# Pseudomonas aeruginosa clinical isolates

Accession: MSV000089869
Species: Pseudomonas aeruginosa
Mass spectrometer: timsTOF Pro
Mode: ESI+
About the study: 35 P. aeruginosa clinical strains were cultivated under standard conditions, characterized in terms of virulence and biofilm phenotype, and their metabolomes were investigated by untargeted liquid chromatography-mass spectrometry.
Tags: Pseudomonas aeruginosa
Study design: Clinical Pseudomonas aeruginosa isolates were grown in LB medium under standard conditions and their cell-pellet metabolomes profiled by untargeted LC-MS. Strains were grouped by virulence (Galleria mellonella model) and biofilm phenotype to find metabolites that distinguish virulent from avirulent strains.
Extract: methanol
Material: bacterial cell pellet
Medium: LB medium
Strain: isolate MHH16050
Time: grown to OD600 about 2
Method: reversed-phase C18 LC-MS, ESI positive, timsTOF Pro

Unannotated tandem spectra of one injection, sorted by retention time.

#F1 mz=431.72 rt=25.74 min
91.46:100 158.95:93 226.71:40 430.10:18 101.47:11 59.82:4 227.71:4 102.46:4 211.92:3 135.23:3

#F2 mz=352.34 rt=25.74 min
81.58:100 193.95:58 94.48:17 165.06:16 150.13:12 194.95:8 91.46:8 108.38:7 136.20:6 81.51:5

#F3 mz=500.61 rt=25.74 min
226.71:100 158.95:84 91.46:65 228.71:4 102.51:4 174.04:4 101.46:4 227.71:4 294.76:4 91.53:4

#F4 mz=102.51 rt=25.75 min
102.51:100 59.82:29 58.83:25 74.72:23 60.81:4 46.92:4 72.73:4 60.83:1 54.81:1 59.86:1

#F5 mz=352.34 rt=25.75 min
81.58:100 193.95:84 150.13:29 122.28:21 165.07:19 94.48:19 108.38:18 81.51:14 91.45:12 209.89:8

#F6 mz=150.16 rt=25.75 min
150.16:100 120.32:21 135.24:12 134.24:10 79.64:9 109.23:7 137.03:7 63.65:7 107.42:7 122.32:6

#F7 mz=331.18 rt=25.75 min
331.18:100 158.09:13 331.14:10 183.98:7 298.98:7 172.03:7 170.03:6 144.15:6 286.95:6 256.86:6

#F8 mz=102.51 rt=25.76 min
102.51:100 74.72:22 58.83:18 59.82:13 72.73:4 60.81:2 75.72:1 46.92:1

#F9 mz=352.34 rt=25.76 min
81.58:100 193.94:58 165.06:21 94.48:20 150.13:18 194.94:12 81.51:7 209.89:6 91.45:6 166.06:5

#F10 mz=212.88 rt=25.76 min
212.88:100 169.01:71 170.01:53 197.90:46 198.90:11 93.52:7 128.23:6 155.07:6 143.15:6 66.73:5

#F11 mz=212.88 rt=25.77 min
212.88:100 169.01:34 170.01:31 197.90:16 144.15:7 115.33:4 171.01:3 105.41:3 168.01:2 143.14:2

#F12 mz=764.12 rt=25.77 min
764.12:100 98.51:35 57.84:26 96.51:12 112.42:11 764.23:11 135.21:10 553.04:9 164.07:9 124.32:9

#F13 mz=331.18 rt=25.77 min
331.18:100 331.14:11 134.24:11 159.09:9 69.74:9 193.94:9 145.15:9 158.09:8 315.07:8 301.01:8

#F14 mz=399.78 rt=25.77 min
399.78:100 101.46:16 81.58:15 193.95:12 59.82:9 165.06:8 149.14:7 150.13:7 370.47:6 271.88:6

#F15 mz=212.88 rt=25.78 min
212.88:100 170.01:74 169.01:67 197.90:45 144.16:15 143.15:4 212.83:4 212.93:4 145.14:4 171.01:4

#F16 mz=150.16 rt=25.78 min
150.16:100 135.24:23 134.24:22 122.32:17 109.23:14 77.64:13 65.64:13 107.42:12 136.23:10 65.75:9

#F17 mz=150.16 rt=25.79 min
150.17:100 134.24:36 135.24:22 121.32:20 122.32:15 120.32:11 136.23:11 109.23:10 105.40:10 77.64:8

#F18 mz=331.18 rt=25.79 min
331.18:100 158.09:27 150.13:10 142.15:10 143.16:10 193.92:9 132.23:9 63.71:8 165.04:7 171.03:7

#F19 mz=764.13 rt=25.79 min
764.13:100 98.51:26 57.84:16 135.21:16 175.02:10 136.21:7 70.73:7 231.92:7 764.23:6 158.95:5

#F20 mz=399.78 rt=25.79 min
399.78:100 81.58:37 150.13:12 108.38:10 262.83:10 130.16:9 81.60:8 147.11:7 399.74:7 95.46:7

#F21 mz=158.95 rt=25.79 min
91.46:100 91.53:18 130.23:8 156.08:7 47.84:6 116.32:5 159.07:5

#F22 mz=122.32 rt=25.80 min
122.32:100 106.42:17 79.64:17 107.42:6 63.65:6 77.64:5 81.64:5 105.43:4 81.62:4 65.75:3

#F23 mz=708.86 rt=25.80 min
226.71:100 91.46:32 158.95:13 708.69:11 363.10:8 431.72:7 294.75:7 706.62:6 227.71:6 197.94:5

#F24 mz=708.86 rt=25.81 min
226.71:100 91.46:74 158.95:13 708.69:13 363.10:11 707.09:10 706.61:9 156.95:6 232.82:5 227.71:5

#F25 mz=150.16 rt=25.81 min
150.16:100 135.24:41 79.64:22 106.42:15 134.24:11 53.85:10 105.41:8 109.23:8 69.71:7 134.10:7

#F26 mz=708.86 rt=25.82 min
226.70:100 91.46:48 708.68:19 363.10:10 158.95:10 706.61:9 294.75:5 224.70:4 133.23:4 89.56:3

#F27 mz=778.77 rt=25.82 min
226.70:100 91.46:64 363.09:22 158.95:14 431.72:12 294.76:7 178.89:7 101.46:6 361.07:5 142.18:5

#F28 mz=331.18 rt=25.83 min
331.18:100 298.98:22 257.87:15 158.09:11 142.15:10 117.32:9 284.02:9 193.95:9 272.91:9 196.94:9

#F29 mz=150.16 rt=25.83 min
150.16:100 135.24:21 109.23:12 134.23:10 79.64:8 106.41:8 58.83:7 134.10:7 107.42:7 148.16:6

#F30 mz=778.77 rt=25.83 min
91.46:100 226.71:93 158.95:18 178.89:17 294.76:17 363.09:10 778.67:8 776.59:7 180.88:7 101.47:7

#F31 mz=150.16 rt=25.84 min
150.16:100 135.24:29 134.24:27 109.23:12 105.41:11 77.64:11 120.32:10 106.42:10 107.42:9 65.64:6

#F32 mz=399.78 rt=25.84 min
399.78:100 81.58:24 91.46:12 226.71:8 69.72:7 164.06:7 274.89:6 128.24:6 355.30:6 339.20:6

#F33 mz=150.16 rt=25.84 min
150.16:100 77.64:17 135.24:17 134.24:13 109.23:9 106.42:7 122.32:6 136.24:6 91.53:4 93.53:4

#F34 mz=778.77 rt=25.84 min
226.71:100 91.46:94 158.95:19 778.67:17 294.76:15 363.10:14 431.72:11 160.99:7 442.22:7 92.45:6

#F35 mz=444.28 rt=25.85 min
444.28:100 444.21:6 157.04:5 387.55:5 444.25:5 111.43:4 386.53:4 132.26:4 396.80:4 315.05:4

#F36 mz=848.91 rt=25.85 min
91.46:100 363.09:50 226.71:45 431.72:23 158.95:13 848.88:10 156.96:9 432.73:9 294.75:7 846.80:7

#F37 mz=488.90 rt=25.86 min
488.90:100 193.94:21 165.07:10 91.46:10 488.95:9 158.95:6 488.86:6 150.13:6 242.37:6 102.51:4

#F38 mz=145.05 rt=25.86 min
132.12:100 63.65:60 122.19:28 104.32:12

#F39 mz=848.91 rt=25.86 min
91.46:100 226.71:56 158.95:28 431.72:26 363.10:18 292.74:10 364.10:8 848.80:8 174.04:8 567.49:8

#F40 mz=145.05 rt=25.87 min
132.12:100 63.65:63 122.19:25 104.32:11

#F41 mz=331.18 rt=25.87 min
331.18:100 177.96:11 237.90:11 317.01:11 158.09:10 300.02:10 257.87:9 171.03:9 91.53:8 313.08:8

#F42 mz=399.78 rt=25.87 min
399.78:100 81.58:18 101.46:10 252.87:8 155.08:7 175.01:7 150.12:6 270.91:5 174.04:5 193.94:5

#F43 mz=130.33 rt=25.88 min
88.62:100 130.33:61 59.82:36 57.84:26 60.79:25 83.61:13 89.43:10 90.50:7 98.47:7 46.92:5

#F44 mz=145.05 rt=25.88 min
63.65:100 132.12:82 122.19:24 104.32:13 133.11:2

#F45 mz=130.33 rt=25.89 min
88.62:100 130.33:71 57.84:16 59.82:16 85.60:13 83.61:10 89.61:8 46.93:8 62.78:8 60.79:7

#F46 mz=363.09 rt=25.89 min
91.46:100 158.95:45 226.71:20 363.35:2 361.42:2

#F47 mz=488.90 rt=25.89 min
488.90:100 165.07:17 81.58:14 193.95:12 166.06:10 184.84:6 131.12:6 247.89:5 487.01:5 186.95:5

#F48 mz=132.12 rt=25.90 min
63.65:100 65.63:40 59.82:18 60.79:4 105.41:3 46.93:3 72.72:2 56.83:2 73.72:2 57.83:2

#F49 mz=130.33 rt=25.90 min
88.62:100 130.33:96 46.92:15 59.82:9 70.74:8 86.62:7 60.80:6 90.50:6 84.61:5 89.61:4

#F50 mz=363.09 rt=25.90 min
91.46:100 158.95:31 226.71:15 361.39:3 227.70:2

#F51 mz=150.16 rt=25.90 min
150.16:100 135.24:24 134.24:18 77.64:8 81.64:7 67.74:6 106.42:6 109.22:6 107.41:5 78.63:5

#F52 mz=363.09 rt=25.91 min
91.46:100 158.95:44 226.71:14

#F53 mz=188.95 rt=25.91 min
188.95:100 171.02:42 118.32:17 91.53:11 116.32:8 143.15:8 117.32:6 169.01:6 83.63:6 89.53:6

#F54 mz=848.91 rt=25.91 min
226.71:100 158.95:73 91.46:47 431.72:38 363.09:26 569.78:22 639.19:17 708.86:10 194.94:9 81.60:7

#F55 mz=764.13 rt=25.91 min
764.12:100 98.51:45 175.02:17 764.24:15 57.84:15 553.04:11 135.21:11 107.39:8 140.24:6 231.91:6

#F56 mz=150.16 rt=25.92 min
150.16:100 122.32:21 109.23:15 135.24:14 134.24:13 81.63:9 53.85:9 79.64:7 77.64:7 92.53:6

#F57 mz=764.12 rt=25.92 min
764.12:100 98.51:60 57.84:28 175.02:21 135.21:19 226.70:17 553.04:16 112.41:15 762.16:10 764.00:10

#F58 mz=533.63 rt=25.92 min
533.63:100 91.46:34 226.70:15 174.04:11 158.95:11 65.68:10 83.50:8 533.73:8 518.45:8 101.47:8

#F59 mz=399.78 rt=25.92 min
399.78:100 81.58:28 95.45:9 151.62:9 101.46:7 142.19:7 165.07:7 209.89:6 151.12:6 264.85:6

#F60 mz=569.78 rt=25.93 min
226.71:100 91.46:44 158.95:22 227.71:8 569.44:6 57.84:4 187.99:3 174.04:3 306.99:3 523.35:3

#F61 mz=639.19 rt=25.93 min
226.71:100 91.46:68 158.95:13 638.94:12 363.09:6 101.46:5 158.09:4 229.77:3 636.89:3 225.91:3

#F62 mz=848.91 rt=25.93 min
91.46:100 226.71:81 431.72:33 363.09:32 294.75:21 158.95:18 162.02:11 432.73:9 432.09:7 848.58:7

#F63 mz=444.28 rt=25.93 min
444.28:100 444.25:7 249.87:6 59.82:6 240.79:5 91.46:5 294.99:5 243.88:4 259.98:4 342.21:4

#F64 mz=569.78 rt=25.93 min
226.71:100 91.46:21 158.95:18 569.44:6 294.75:4 92.45:3 227.71:3

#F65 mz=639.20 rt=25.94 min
226.71:100 91.46:34 158.95:21 638.94:6 294.75:3 211.92:3 636.88:2 223.80:2 638.84:2 156.95:2

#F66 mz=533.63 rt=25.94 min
533.63:100 533.72:19 158.95:17 226.71:12 234.88:11 533.70:10 190.87:9 84.56:9 91.45:8 533.54:7

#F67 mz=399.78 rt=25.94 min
399.78:100 81.58:57 91.46:17 399.69:14 101.47:12 353.30:12 199.95:11 67.69:11 93.52:11 154.08:11

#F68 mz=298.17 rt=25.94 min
298.17:100 74.72:16 162.02:11 59.82:9 162.10:8 58.83:6 90.43:5 210.84:5 46.92:4 181.96:4

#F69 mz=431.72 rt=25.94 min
158.95:100 91.46:80 226.71:57 101.46:15 430.10:9 227.71:3 432.07:2

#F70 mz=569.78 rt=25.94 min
226.71:100 91.46:48 158.95:30 569.44:7 227.71:4 198.95:4 524.43:2 189.97:2 297.99:2 311.02:2

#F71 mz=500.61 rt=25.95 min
158.95:100 226.71:99 91.46:82 227.71:8 174.04:6 102.52:5 117.36:5 264.89:4 93.44:4 294.76:4

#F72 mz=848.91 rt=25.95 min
91.46:100 226.71:64 363.09:36 158.95:30 431.71:17 500.61:13 174.04:12 365.11:9 156.95:7 846.81:7

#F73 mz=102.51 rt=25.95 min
102.51:100 74.72:28 59.82:24 58.83:16 60.81:2 72.73:2

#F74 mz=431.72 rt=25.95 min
91.46:100 158.95:91 226.71:49 101.46:11 430.11:8 432.07:7 227.71:3 94.52:2

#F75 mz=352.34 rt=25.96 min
81.58:100 193.94:54 150.13:15 209.90:13 94.48:12 165.07:9 91.45:8 108.38:7 95.48:7 194.95:6

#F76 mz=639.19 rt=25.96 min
226.71:100 91.46:46 158.95:30 638.94:11 636.88:7 227.71:7 92.45:5 224.70:3 294.75:3 117.33:3

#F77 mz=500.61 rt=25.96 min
226.71:100 91.46:90 158.95:83 175.04:7 92.45:7 227.71:5 171.02:5 58.83:5 162.10:4 248.80:4

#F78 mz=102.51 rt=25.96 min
102.51:100 74.72:29 58.83:26 59.82:26 60.81:7 72.72:4 73.72:3 60.83:3 60.79:2 102.53:2

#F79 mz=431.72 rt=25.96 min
226.71:100 158.95:34 91.46:24 430.10:16 101.46:8 59.82:6 227.71:4 228.71:2 224.70:2 432.07:2

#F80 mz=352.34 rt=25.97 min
81.58:100 193.95:40 108.38:27 94.48:24 165.07:12 150.13:10 352.28:9 292.95:7 194.94:7 83.64:7

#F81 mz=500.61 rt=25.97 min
91.46:100 226.71:88 158.95:78 227.71:4 444.16:4 189.91:3 227.92:3 243.94:3 331.20:3 219.97:3

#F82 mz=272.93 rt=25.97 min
272.93:100 171.99:14 134.10:13 121.28:12 150.00:10 177.06:10 272.89:10 198.93:9 186.94:8 88.58:8

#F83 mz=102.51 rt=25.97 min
102.51:100 74.72:39 59.82:26 58.83:19 72.73:5 60.81:2 46.92:1 60.79:1 60.81:1

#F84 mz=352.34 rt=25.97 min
81.58:100 193.94:55 94.48:28 150.13:23 91.45:16 165.07:13 123.29:13 209.89:12 136.20:11 95.48:8

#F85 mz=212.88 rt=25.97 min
212.88:100 169.01:59 170.01:48 197.90:43 155.07:12 140.15:8 89.53:6 130.23:5 172.01:4 212.91:4

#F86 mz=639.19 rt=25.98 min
226.71:100 91.46:41 158.95:23 638.94:11 227.71:5 636.87:4 294.76:4 363.09:4 142.17:3 638.85:3

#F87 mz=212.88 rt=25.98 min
212.88:100 169.01:32 170.01:28 197.90:15 144.16:9 155.07:6 171.01:6 118.32:5 93.52:4 198.90:3

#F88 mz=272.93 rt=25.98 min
272.93:100 229.89:8 156.58:8 173.00:8 174.04:8 147.16:7 115.34:7 159.05:7 257.88:7 272.90:6

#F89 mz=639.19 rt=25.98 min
226.71:100 91.46:41 158.95:24 638.94:7 294.76:5 636.87:4 227.71:3 223.90:3 134.24:3 312.15:3

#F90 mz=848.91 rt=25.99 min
91.46:100 226.71:56 363.09:31 431.72:21 158.95:18 294.75:9 162.10:7 846.57:7 500.61:7 310.88:6

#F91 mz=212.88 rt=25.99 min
212.88:100 169.01:58 197.90:54 170.01:52 144.16:15 141.15:9 144.14:9 155.07:9 118.32:8 198.90:8

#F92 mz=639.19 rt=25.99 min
226.71:100 91.46:45 158.95:16 638.94:14 636.88:9 268.88:4 210.92:3 298.08:3 88.61:2 188.99:2

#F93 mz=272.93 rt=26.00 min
272.93:100 159.05:12 144.16:8 85.57:7 171.99:6 141.15:6 158.08:6 147.05:6 272.89:6 132.21:5

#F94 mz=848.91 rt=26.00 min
226.71:100 91.46:83 363.09:34 158.95:22 431.72:16 294.75:13 292.74:9 227.71:8 197.94:7 848.78:7

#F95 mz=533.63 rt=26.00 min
533.63:100 91.46:26 260.89:7 398.57:7 502.17:6 531.66:6 276.96:6 396.69:6 144.15:5 135.25:5

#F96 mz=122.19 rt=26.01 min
63.65:100 65.63:48 107.42:31 79.64:30 106.42:21 77.64:21 120.32:20 92.52:16 55.85:11 78.64:11

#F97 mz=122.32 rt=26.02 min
122.32:100 106.42:23 105.43:11 81.63:9 79.64:8 78.62:7 91.52:6 80.64:6 82.62:6 80.62:6

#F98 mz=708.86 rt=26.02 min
226.71:100 91.46:60 158.95:24 363.09:13 706.61:13 708.69:6 708.59:6 294.76:6 146.16:4 292.74:4

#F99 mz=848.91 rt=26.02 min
91.46:100 226.71:79 158.95:26 363.10:21 294.76:16 156.95:12 431.71:11 364.11:8 81.51:7 174.04:7

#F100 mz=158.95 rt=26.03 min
91.46:100 65.68:11 159.07:4 103.43:3 131.18:3 77.64:3 143.15:3 131.25:3 140.15:3 111.37:3

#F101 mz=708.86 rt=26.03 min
226.71:100 91.46:50 706.61:14 294.75:12 708.68:8 363.09:7 158.95:6 93.44:4 708.59:4 162.02:4

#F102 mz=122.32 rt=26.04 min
122.32:100 80.62:11 79.64:11 94.52:10 63.65:10 106.42:9 105.43:5 105.40:5 77.64:4 65.75:4

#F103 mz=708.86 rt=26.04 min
226.71:100 91.46:69 706.61:10 158.95:10 294.75:8 708.68:8 169.29:7 159.95:5 156.95:5 69.74:4

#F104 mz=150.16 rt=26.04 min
150.17:100 135.24:66 134.24:20 91.54:19 107.42:17 93.53:14 105.41:12 79.64:11 94.52:10 120.31:10

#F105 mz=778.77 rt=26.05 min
226.71:100 91.46:54 158.95:14 363.09:12 778.67:9 778.59:8 776.59:8 174.04:8 778.96:6 166.93:6

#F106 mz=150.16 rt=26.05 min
150.16:100 135.24:61 136.23:20 122.32:20 91.53:12 94.52:12 107.41:10 120.32:10 134.23:10 106.42:9

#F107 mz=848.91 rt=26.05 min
226.71:100 91.46:93 363.09:25 431.72:18 294.75:17 158.95:14 292.74:11 597.32:7 227.71:7 849.15:7

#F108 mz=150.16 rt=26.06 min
150.16:100 135.24:35 134.24:20 107.42:6 122.32:6 80.62:6 91.54:5 77.64:4 109.23:4 115.33:4

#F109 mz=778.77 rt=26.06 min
226.71:100 91.46:90 158.95:25 363.09:12 778.67:10 431.71:8 778.56:7 355.11:6 156.95:5 83.60:5

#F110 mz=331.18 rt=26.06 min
331.18:100 57.84:12 331.14:10 131.23:8 298.98:8 301.00:7 238.91:7 285.93:7 73.66:7 193.95:7

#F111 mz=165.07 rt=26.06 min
124.30:100 138.69:21 149.16:16 120.78:14 125.28:11 107.40:7 148.16:7 117.66:6

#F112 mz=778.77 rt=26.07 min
226.71:100 91.46:83 363.10:27 158.95:26 776.59:17 193.94:10 178.89:9 778.66:7 55.85:7 83.63:7

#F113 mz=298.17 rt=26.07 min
298.17:100 74.72:17 58.83:13 57.84:11 85.63:8 91.46:6 46.92:6 230.86:6 160.99:6 298.04:6

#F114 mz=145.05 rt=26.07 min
132.12:100 63.65:57 122.19:31 104.32:14

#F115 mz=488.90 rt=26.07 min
488.90:100 91.46:15 165.07:14 193.95:12 94.48:11 81.59:11 488.95:8 316.01:7 304.05:7 151.18:6

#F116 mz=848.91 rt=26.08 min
91.46:100 226.71:96 431.72:37 363.09:35 294.75:22 158.95:17 369.45:11 332.05:9 297.84:9 388.56:9

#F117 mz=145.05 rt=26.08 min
132.12:100 63.65:78 122.19:29 104.32:14

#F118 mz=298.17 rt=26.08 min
298.17:100 74.72:22 57.84:14 162.02:13 60.83:8 137.22:7 135.25:6 58.83:5 93.44:5 165.04:5
